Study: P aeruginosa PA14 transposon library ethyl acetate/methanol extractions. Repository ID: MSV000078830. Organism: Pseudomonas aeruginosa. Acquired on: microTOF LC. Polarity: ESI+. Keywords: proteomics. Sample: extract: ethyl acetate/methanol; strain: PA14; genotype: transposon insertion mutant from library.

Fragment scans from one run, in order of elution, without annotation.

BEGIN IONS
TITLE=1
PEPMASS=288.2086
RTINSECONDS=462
86.0001 16
146.0552 14
159.0737 46
173.0836 12
174.0961 24
175.0582 58
177.0726 20
184.0785 15
186.0542 89
187.0653 15
188.0648 29
189.0757 57
198.0851 20
201.0836 36
202.0867 46
258.1505 15
269.1514 17
286.1819 100
END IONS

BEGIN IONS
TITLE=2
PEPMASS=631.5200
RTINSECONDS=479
185.1088 7
226.0986 7
362.1798 18
370.3854 7
418.2482 46
419.2573 31
474.3123 100
474.7929 5
475.3155 10
530.3740 41
531.3789 9
563.3431 6
586.4293 43
587.4468 11
END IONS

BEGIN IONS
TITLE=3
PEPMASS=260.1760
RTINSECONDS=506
147.0750 26
148.0739 13
159.0670 34
174.0568 27
175.0646 100
186.0506 26
187.0495 21
188.0742 20
188.1407 11
192.1132 10
202.0899 13
205.1185 12
246.0997 17
258.1322 12
END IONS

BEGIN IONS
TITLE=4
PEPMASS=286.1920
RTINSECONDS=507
123.9116 8
146.0686 10
159.0831 16
160.0412 11
168.0903 8
173.1019 7
175.0630 53
177.0572 5
184.0714 18
186.0556 100
187.0643 11
188.0658 12
189.0824 7
200.0903 5
202.0707 9
216.0973 8
240.1466 7
259.1367 6
268.2969 5
279.9255 8
284.3256 25
END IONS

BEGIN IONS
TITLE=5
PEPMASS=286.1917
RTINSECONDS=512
93.0613 23
118.0581 13
130.9986 11
146.0639 12
147.0673 14
158.0557 13
160.0815 15
162.0471 13
172.0719 14
174.0540 11
175.0669 70
176.0155 9
184.0714 13
185.0845 14
186.0586 100
187.0756 13
188.0700 13
188.2106 9
189.0804 20
198.0911 13
199.0838 17
200.0690 10
201.0808 11
202.0941 8
258.1936 9
284.3363 9
END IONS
